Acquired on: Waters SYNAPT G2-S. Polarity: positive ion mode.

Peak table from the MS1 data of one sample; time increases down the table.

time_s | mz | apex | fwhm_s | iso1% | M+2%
556 | 561.359 | 4.2e2 | 21 | - | -
556 | 308.207 | 4.0e2 | 74 | - | -
556 | 616.384 | 3.7e2 | 8 | - | -
557 | 770.562 | 7.8e3 | 8 | 46 | 11
557 | 584.472 | 7.6e3 | 4 | 34 | -
557 | 814.587 | 5.5e3 | 7 | 53 | -
557 | 551.413 | 1.4e3 | 10 | - | -
557 | 250.178 | 1.3e3 | 4 | - | -
557 | 794.632 | 1.1e3 | 11 | 43 | -
557 | 339.158 | 8.5e2 | 8 | - | -
557 | 677.423 | 7.3e2 | 6 | - | -
557 | 362.304 | 6.8e2 | 10 | - | -
557 | 605.398 | 6.5e2 | 10 | - | -
557 | 835.517 | 6.0e2 | 7 | - | -
557 | 499.153 | 4.7e2 | 5 | - | -
558 | 496.420 | 6.9e3 | 5 | 23 | -
558 | 540.446 | 6.0e3 | 3 | - | -
558 | 511.359 | 1.3e3 | 5 | - | -
558 | 747.464 | 1.3e3 | 9 | 54 | -
558 | 483.178 | 1.1e3 | 7 | - | -
558 | 527.333 | 6.8e2 | 6 | - | -
558 | 533.309 | 6.8e2 | 13 | - | -
558 | 371.102 | 5.8e2 | 13 | - | -
558 | 709.504 | 5.3e2 | 7 | - | -
558 | 461.195 | 4.3e2 | 9 | - | -
558 | 825.608 | 3.9e2 | 12 | - | -
560 | 435.367 | 5.7e3 | 4 | - | -
560 | 594.457 | 4.1e3 | 7 | 33 | -
560 | 347.315 | 3.9e3 | 6 | - | -
560 | 555.386 | 3.8e3 | 4 | 46 | 10
560 | 452.394 | 3.6e3 | 5 | - | -
560 | 309.279 | 3.3e3 | 8 | 18 | -
560 | 577.430 | 3.0e3 | 5 | 31 | -
560 | 369.298 | 2.8e3 | 4 | - | -
560 | 659.413 | 2.7e3 | 5 | 46 | 10
560 | 571.360 | 2.6e3 | 4 | 19 | -
560 | 325.272 | 2.6e3 | 4 | - | -
560 | 703.438 | 2.4e3 | 6 | 33 | -
560 | 385.271 | 2.2e3 | 5 | - | -
560 | 151.097 | 2.1e3 | 4 | - | -
560 | 533.404 | 1.8e3 | 4 | 27 | -
560 | 665.483 | 1.6e3 | 6 | 35 | -
560 | 550.428 | 1.4e3 | 6 | 25 | -
560 | 133.086 | 1.3e3 | 5 | - | -
560 | 445.222 | 9.1e2 | 7 | - | -
560 | 687.469 | 8.4e2 | 9 | - | -
560 | 355.132 | 7.9e2 | 9 | - | -
560 | 731.490 | 6.9e2 | 7 | - | -
560 | 709.514 | 6.9e2 | 10 | - | -
560 | 776.533 | 6.5e2 | 48 | - | -
560 | 773.564 | 6.2e2 | 7 | - | -
560 | 239.149 | 4.5e2 | 15 | - | -
560 | 710.508 | 4.4e2 | 12 | - | -
561 | 599.411 | 3.8e3 | 5 | - | -
561 | 615.387 | 3.8e3 | 5 | 26 | 12
561 | 621.455 | 3.1e3 | 6 | 36 | -
561 | 643.438 | 2.5e3 | 4 | - | -
561 | 644.456 | 1.9e3 | 30 | - | -
561 | 636.478 | 1.6e3 | 6 | 72 | -
561 | 687.463 | 1.2e3 | 7 | - | -
561 | 473.306 | 1.0e3 | 7 | - | -
561 | 357.211 | 7.0e2 | 92 | - | -
561 | 365.136 | 5.2e2 | 34 | - | -
561 | 745.534 | 4.1e2 | 12 | - | -
561 | 483.221 | 4.0e2 | 9 | - | -
561 | 743.526 | 3.6e2 | 12 | - | -
562 | 777.631 | 6.6e2 | 11 | - | -
562 | 512.374 | 4.5e2 | 21 | - | -
563 | 820.650 | 2.0e3 | 28 | 50 | -
563 | 469.352 | 5.2e2 | 5 | - | -
563 | 803.660 | 5.1e2 | 9 | - | -
563 | 626.658 | 5.0e2 | 8 | - | -
563 | 781.582 | 4.5e2 | 12 | - | -
563 | 772.572 | 4.2e2 | 17 | - | -
563 | 473.313 | 3.8e2 | 8 | - | -
563 | 677.474 | 3.8e2 | 35 | - | -
564 | 124.087 | 6.7e2 | 67 | - | -
564 | 694.635 | 4.7e2 | 35 | - | -
564 | 173.078 | 4.2e2 | 44 | - | -
565 | 905.697 | 9.4e2 | 6 | - | -
565 | 732.514 | 8.8e2 | 15 | - | -
565 | 387.136 | 7.9e2 | 8 | - | -
565 | 506.316 | 7.2e2 | 31 | - | -
565 | 371.161 | 5.9e2 | 12 | - | -
565 | 571.361 | 4.0e2 | 21 | - | -
565 | 449.266 | 3.8e2 | 22 | - | -
566 | 355.284 | 2.6e3 | 8 | - | -
566 | 544.456 | 2.1e3 | 5 | 30 | -
566 | 814.577 | 2.1e3 | 7 | 37 | 29
566 | 327.253 | 1.8e3 | 6 | - | -
566 | 425.409 | 1.6e3 | 5 | - | -
566 | 516.425 | 1.6e3 | 7 | - | -
566 | 810.751 | 1.2e3 | 7 | - | -
566 | 801.692 | 9.9e2 | 5 | - | -
566 | 615.493 | 9.1e2 | 6 | - | -
566 | 841.668 | 8.3e2 | 8 | 74 | -
566 | 758.567 | 8.2e2 | 7 | 50 | -
566 | 782.722 | 7.9e2 | 7 | - | -
566 | 830.545 | 7.8e2 | 12 | - | -
566 | 815.708 | 7.6e2 | 7 | - | -
566 | 904.696 | 7.6e2 | 10 | - | -
566 | 815.647 | 7.6e2 | 8 | - | -
566 | 827.708 | 7.2e2 | 11 | - | -
566 | 813.691 | 7.1e2 | 8 | - | -
566 | 661.538 | 6.6e2 | 8 | - | -
566 | 700.518 | 6.3e2 | 21 | - | -
566 | 689.482 | 6.2e2 | 18 | - | -
566 | 808.735 | 6.1e2 | 17 | - | -
566 | 848.771 | 6.0e2 | 9 | - | -
566 | 551.503 | 6.0e2 | 10 | - | -
566 | 537.486 | 6.0e2 | 7 | - | -
566 | 905.684 | 6.0e2 | 13 | - | -
566 | 133.064 | 5.9e2 | 12 | - | -
566 | 898.779 | 5.9e2 | 9 | - | -
566 | 621.362 | 5.6e2 | 29 | - | -
566 | 503.204 | 5.0e2 | 7 | - | -
566 | 403.110 | 4.7e2 | 7 | - | -
566 | 790.639 | 4.7e2 | 16 | - | -
566 | 798.557 | 4.6e2 | 27 | - | -
566 | 761.593 | 4.6e2 | 11 | - | -
566 | 822.658 | 4.5e2 | 24 | - | -
566 | 867.686 | 4.3e2 | 19 | - | -
566 | 777.540 | 4.2e2 | 31 | - | -
566 | 834.751 | 4.1e2 | 19 | - | -
566 | 593.368 | 4.0e2 | 11 | - | -
566 | 567.388 | 4.0e2 | 10 | - | -
566 | 866.682 | 3.8e2 | 13 | - | -
566 | 263.237 | 3.8e2 | 39 | - | -
566 | 550.434 | 3.7e2 | 8 | - | -
566 | 720.523 | 3.5e2 | 14 | - | -
567 | 368.425 | 7.2e3 | 6 | 29 | -
567 | 313.273 | 9.6e2 | 13 | - | -
567 | 839.289 | 6.2e2 | 15 | 66 | -
567 | 784.579 | 6.0e2 | 8 | - | -
567 | 566.389 | 5.9e2 | 13 | - | -
567 | 789.634 | 5.7e2 | 11 | - | -
567 | 823.315 | 5.4e2 | 30 | - | -
567 | 738.572 | 4.7e2 | 14 | - | -
567 | 280.097 | 4.5e2 | 129 | - | -
567 | 801.634 | 3.9e2 | 11 | - | -
567 | 796.742 | 3.8e2 | 9 | - | -
567 | 407.337 | 3.8e2 | 10 | - | -
567 | 735.525 | 3.7e2 | 10 | - | -
567 | 825.689 | 3.7e2 | 10 | - | -
567 | 425.325 | 3.7e2 | 14 | - | -
568 | 549.410 | 1.8e3 | 12 | - | -
568 | 665.498 | 1.5e3 | 6 | 59 | -
568 | 862.651 | 8.6e2 | 4 | - | -
568 | 817.665 | 8.5e2 | 19 | 69 | -
568 | 657.486 | 7.2e2 | 10 | - | -
568 | 677.506 | 5.2e2 | 14 | - | -
568 | 795.630 | 4.7e2 | 17 | - | -
568 | 856.596 | 4.4e2 | 6 | - | -
568 | 836.618 | 3.9e2 | 9 | - | -
568 | 745.591 | 3.7e2 | 31 | - | -
568 | 790.591 | 3.6e2 | 10 | - | -
569 | 283.263 | 2.0e3 | 4 | - | -
569 | 750.608 | 7.5e2 | 15 | - | -
569 | 770.569 | 6.5e2 | 10 | 33 | -
569 | 829.662 | 5.9e2 | 16 | - | -
569 | 747.560 | 5.9e2 | 16 | - | -
569 | 819.623 | 5.6e2 | 7 | - | -
569 | 817.675 | 5.6e2 | 24 | - | -
569 | 813.635 | 4.7e2 | 27 | - | -
569 | 891.671 | 4.5e2 | 17 | - | -
569 | 494.353 | 4.4e2 | 6 | - | -
569 | 745.545 | 4.2e2 | 9 | - | -
569 | 399.156 | 3.5e2 | 5 | - | -
570 | 774.592 | 1.4e3 | 6 | 46 | -
570 | 465.320 | 9.2e2 | 5 | - | -
570 | 481.291 | 8.8e2 | 9 | - | -
570 | 705.510 | 6.7e2 | 9 | - | -
570 | 614.482 | 6.0e2 | 26 | - | -
570 | 844.685 | 4.9e2 | 29 | 68 | -
570 | 199.181 | 4.6e2 | 34 | - | -
570 | 920.709 | 3.6e2 | 7 | - | -
572 | 730.569 | 1.8e3 | 6 | 36 | -
572 | 724.519 | 7.6e2 | 5 | - | -
572 | 829.674 | 5.4e2 | 20 | - | -
572 | 731.563 | 4.5e2 | 10 | - | -
572 | 870.644 | 4.4e2 | 12 | - | -
572 | 815.568 | 3.9e2 | 62 | - | -
573 | 686.540 | 2.5e3 | 6 | - | -
573 | 284.296 | 1.3e3 | 7 | - | -
573 | 777.550 | 5.4e2 | 4 | - | -
573 | 908.696 | 5.1e2 | 31 | - | -
573 | 579.327 | 4.7e2 | 10 | - | -
573 | 490.211 | 3.8e2 | 7 | - | -
573 | 485.301 | 3.6e2 | 37 | - | -
573 | 388.394 | 3.6e2 | 15 | - | -
574 | 598.487 | 3.0e3 | 3 | - | -
574 | 642.515 | 2.8e3 | 4 | 35 | -
574 | 733.514 | 1.5e3 | 8 | 39 | -
574 | 663.456 | 5.5e2 | 24 | - | -
574 | 439.193 | 4.5e2 | 46 | - | -
574 | 751.610 | 4.4e2 | 8 | - | -
574 | 814.601 | 4.2e2 | 11 | - | -
574 | 577.372 | 3.5e2 | 6 | - | -
575 | 554.462 | 3.4e3 | 4 | - | -
575 | 733.530 | 1.2e3 | 8 | - | -
575 | 481.869 | 5.4e2 | 4 | 67 | -
575 | 753.533 | 4.3e2 | 10 | - | -
576 | 510.436 | 3.7e3 | 4 | - | -
576 | 449.382 | 1.9e3 | 5 | - | -
576 | 962.735 | 1.3e3 | 5 | - | -
576 | 385.236 | 1.3e3 | 6 | - | -
576 | 493.409 | 9.3e2 | 3 | - | -
576 | 550.342 | 7.1e2 | 50 | - | -
576 | 556.444 | 4.8e2 | 8 | - | -
576 | 593.347 | 4.7e2 | 5 | - | -
576 | 665.384 | 3.8e2 | 12 | - | -
576 | 483.219 | 3.8e2 | 11 | - | -
576 | 921.723 | 3.7e2 | 21 | - | -
577 | 667.478 | 4.3e3 | 3 | 42 | -
577 | 689.490 | 3.3e3 | 5 | - | -
577 | 405.356 | 2.7e3 | 4 | - | -
577 | 466.409 | 1.5e3 | 4 | - | -
577 | 383.316 | 9.4e2 | 8 | - | -
577 | 399.285 | 7.9e2 | 4 | - | -
577 | 732.595 | 7.7e2 | 13 | - | -
577 | 539.378 | 7.1e2 | 18 | - | -
577 | 339.288 | 7.1e2 | 4 | - | -
577 | 797.554 | 6.6e2 | 10 | - | -
577 | 490.384 | 4.3e2 | 6 | - | -
577 | 695.588 | 4.1e2 | 11 | - | -
578 | 645.464 | 6.9e3 | 4 | 34 | -
578 | 776.624 | 1.6e3 | 23 | 46 | 18
578 | 737.552 | 5.1e2 | 17 | - | -
578 | 801.641 | 4.1e2 | 9 | - | -
579 | 623.451 | 8.0e3 | 6 | - | -
579 | 439.426 | 9.2e2 | 5 | - | -
579 | 414.430 | 7.3e2 | 7 | - | -
579 | 782.584 | 4.1e2 | 11 | - | -
579 | 703.543 | 3.9e2 | 22 | - | -
579 | 759.573 | 3.8e2 | 11 | - | -
580 | 601.438 | 8.3e3 | 5 | 22 | -
580 | 694.520 | 1.1e3 | 5 | 71 | -
580 | 593.422 | 7.5e2 | 9 | - | -
580 | 327.253 | 6.4e2 | 7 | - | -
580 | 714.587 | 5.3e2 | 19 | - | -
581 | 579.425 | 6.6e3 | 6 | - | -
581 | 557.411 | 5.1e3 | 6 | - | -
581 | 392.315 | 9.4e2 | 10 | - | -
581 | 347.315 | 6.1e2 | 9 | - | -
581 | 816.596 | 4.4e2 | 24 | - | -
582 | 535.399 | 7.3e3 | 6 | - | -
582 | 439.297 | 1.1e3 | 6 | - | -
582 | 533.308 | 7.7e2 | 16 | - | -
582 | 703.487 | 5.6e2 | 7 | - | -
582 | 551.502 | 5.5e2 | 13 | - | -
582 | 536.611 | 5.0e2 | 9 | - | -
582 | 335.167 | 4.6e2 | 57 | - | -
582 | 808.741 | 4.6e2 | 9 | - | -
582 | 799.678 | 4.5e2 | 11 | - | -
582 | 844.685 | 4.5e2 | 32 | - | -
582 | 392.311 | 4.5e2 | 13 | - | -
582 | 512.379 | 4.2e2 | 10 | - | -
582 | 796.613 | 3.9e2 | 31 | - | -
582 | 688.522 | 3.9e2 | 9 | - | -
582 | 870.698 | 3.5e2 | 12 | - | -
584 | 513.385 | 5.5e3 | 6 | - | -
584 | 493.349 | 1.1e3 | 10 | 40 | -
584 | 794.633 | 3.6e2 | 10 | - | -
585 | 491.374 | 3.0e3 | 4 | - | -
585 | 920.694 | 1.7e3 | 9 | - | -
585 | 483.362 | 1.3e3 | 4 | - | -
585 | 732.507 | 9.7e2 | 18 | - | -
585 | 811.591 | 5.8e2 | 13 | - | -
585 | 789.631 | 4.8e2 | 40 | - | -
585 | 217.105 | 4.8e2 | 38 | - | -
585 | 538.352 | 4.4e2 | 12 | - | -
586 | 829.668 | 6.5e2 | 7 | - | -
586 | 773.573 | 5.5e2 | 5 | - | -
586 | 452.394 | 4.8e2 | 5 | - | -
586 | 729.554 | 4.0e2 | 9 | - | -
586 | 672.525 | 3.9e2 | 8 | - | -
586 | 291.141 | 3.9e2 | 36 | - | -
587 | 876.661 | 3.9e3 | 7 | 39 | -
587 | 688.484 | 2.1e3 | 15 | 38 | -
587 | 519.405 | 1.0e3 | 6 | 62 | -
587 | 510.891 | 8.9e2 | 6 | 65 | -
587 | 772.574 | 6.0e2 | 8 | - | -
587 | 820.643 | 5.9e2 | 8 | - | -
587 | 801.691 | 4.8e2 | 16 | - | -
587 | 230.140 | 3.5e2 | 20 | - | -
588 | 584.472 | 1.1e3 | 7 | 32 | -
588 | 628.497 | 8.2e2 | 6 | - | -
588 | 640.492 | 5.4e2 | 9 | - | -
588 | 1020.777 | 5.2e2 | 6 | - | -
589 | 788.609 | 3.2e3 | 7 | 46 | -
589 | 540.447 | 1.0e3 | 9 | - | -
589 | 684.523 | 9.4e2 | 8 | 36 | -
589 | 728.553 | 9.0e2 | 11 | - | -
589 | 495.307 | 6.1e2 | 8 | - | -
589 | 795.609 | 5.3e2 | 27 | - | -
589 | 717.505 | 4.1e2 | 26 | - | -
590 | 744.582 | 3.1e3 | 5 | - | -
590 | 640.502 | 5.5e2 | 8 | - | -
590 | 746.588 | 5.1e2 | 5 | - | -
590 | 744.552 | 4.0e2 | 7 | - | -
590 | 737.557 | 4.0e2 | 24 | - | -
590 | 579.443 | 3.9e2 | 8 | - | -
590 | 596.472 | 3.6e2 | 6 | - | -
591 | 598.628 | 4.8e3 | 10 | 43 | 11
591 | 700.556 | 3.5e3 | 3 | - | -
591 | 593.342 | 7.5e2 | 6 | - | -
591 | 732.583 | 4.8e2 | 12 | - | -
591 | 1008.788 | 4.4e2 | 25 | 65 | -
591 | 769.595 | 4.2e2 | 14 | - | -
592 | 656.530 | 2.9e3 | 3 | - | -
592 | 215.125 | 4.2e2 | 18 | - | -
592 | 858.613 | 3.6e2 | 26 | - | -
593 | 612.503 | 2.9e3 | 3 | - | -
593 | 705.502 | 7.5e2 | 8 | - | -
593 | 723.538 | 6.0e2 | 8 | 104 | -
593 | 677.509 | 5.1e2 | 24 | - | -
593 | 594.369 | 5.0e2 | 37 | - | -
593 | 714.592 | 3.8e2 | 6 | - | -
594 | 568.476 | 3.3e3 | 3 | - | -
594 | 406.328 | 8.8e2 | 7 | - | -
594 | 507.365 | 5.8e2 | 4 | - | -
594 | 768.589 | 5.2e2 | 15 | - | -
594 | 523.341 | 3.7e2 | 9 | - | -
594 | 337.104 | 3.7e2 | 39 | - | -
595 | 524.451 | 2.8e3 | 3 | - | -
595 | 463.398 | 1.4e3 | 3 | - | -
596 | 419.373 | 2.1e3 | 5 | - | -
596 | 480.425 | 1.5e3 | 5 | - | -
597 | 149.023 | 3.4e3 | 4 | - | -
597 | 658.510 | 4.3e2 | 13 | - | -
599 | 548.425 | 2.4e3 | 6 | 44 | -
599 | 822.750 | 9.3e2 | 9 | - | -
599 | 810.752 | 6.5e2 | 10 | - | -
599 | 820.737 | 6.4e2 | 11 | - | -
599 | 516.429 | 4.9e2 | 11 | - | -
599 | 1078.822 | 4.8e2 | 7 | - | -
599 | 814.591 | 4.7e2 | 12 | 77 | -
599 | 1008.797 | 4.6e2 | 12 | - | -
599 | 790.648 | 4.3e2 | 30 | - | -
599 | 484.253 | 4.0e2 | 75 | - | -
599 | 335.125 | 3.6e2 | 10 | - | -
599 | 683.505 | 3.6e2 | 7 | - | -
599 | 815.704 | 3.6e2 | 8 | - | -
599 | 816.642 | 3.5e2 | 12 | - | -
600 | 539.913 | 9.0e2 | 6 | 75 | -
600 | 732.595 | 4.0e2 | 11 | - | -
600 | 540.440 | 4.0e2 | 10 | - | -
600 | 607.360 | 3.7e2 | 25 | - | -
601 | 703.549 | 6.0e2 | 9 | - | -
601 | 645.465 | 5.4e2 | 13 | - | -
601 | 776.536 | 5.1e2 | 28 | 50 | -
601 | 870.651 | 3.8e2 | 48 | - | -
602 | 831.683 | 1.1e3 | 6 | - | -
602 | 829.666 | 1.0e3 | 18 | - | -
602 | 815.651 | 9.2e2 | 10 | 45 | -
602 | 677.514 | 8.2e2 | 7 | - | -
602 | 538.358 | 8.1e2 | 18 | - | -
602 | 811.586 | 7.3e2 | 5 | - | -
602 | 803.653 | 7.2e2 | 16 | 42 | -
602 | 733.521 | 7.1e2 | 6 | - | -
602 | 327.253 | 6.9e2 | 12 | - | -
602 | 522.594 | 6.7e2 | 31 | 52 | -
602 | 839.288 | 6.6e2 | 8 | 50 | -
602 | 677.476 | 6.5e2 | 6 | 56 | -
602 | 919.712 | 6.5e2 | 12 | 41 | -
602 | 869.701 | 6.4e2 | 13 | - | -
602 | 818.671 | 6.4e2 | 16 | - | -
602 | 704.544 | 6.3e2 | 16 | 72 | -
602 | 689.528 | 6.3e2 | 5 | - | -
602 | 891.671 | 5.9e2 | 9 | - | -
602 | 550.417 | 5.3e2 | 15 | - | -
602 | 801.691 | 5.0e2 | 22 | - | -
602 | 813.697 | 4.9e2 | 12 | - | -
602 | 656.541 | 4.8e2 | 4 | - | -
602 | 856.685 | 4.8e2 | 6 | - | -
602 | 827.645 | 4.5e2 | 6 | - | -
602 | 903.738 | 4.4e2 | 9 | - | -
602 | 853.726 | 4.2e2 | 32 | - | -
602 | 776.629 | 4.2e2 | 9 | - | -
602 | 801.631 | 4.0e2 | 18 | - | -
602 | 656.579 | 4.0e2 | 12 | - | -
602 | 748.551 | 3.9e2 | 37 | - | -
602 | 761.573 | 3.7e2 | 29 | - | -
602 | 743.572 | 3.6e2 | 11 | - | -
602 | 914.677 | 3.6e2 | 16 | - | -
603 | 522.384 | 6.5e2 | 21 | - | -
603 | 661.496 | 4.2e2 | 12 | - | -
603 | 656.496 | 4.2e2 | 7 | - | -
603 | 761.608 | 3.8e2 | 9 | 63 | -
603 | 195.123 | 3.5e2 | 12 | - | -
603 | 177.112 | 3.5e2 | 41 | - | -
604 | 453.441 | 8.1e2 | 7 | - | -
604 | 752.559 | 5.9e2 | 8 | - | -
604 | 795.606 | 4.8e2 | 18 | - | -
604 | 554.461 | 4.6e2 | 6 | - | -
604 | 598.488 | 4.2e2 | 9 | - | -
605 | 705.511 | 8.4e2 | 15 | 49 | -
605 | 258.280 | 6.9e2 | 37 | - | -
605 | 566.462 | 5.5e2 | 5 | - | -
605 | 693.527 | 5.1e2 | 16 | - | -
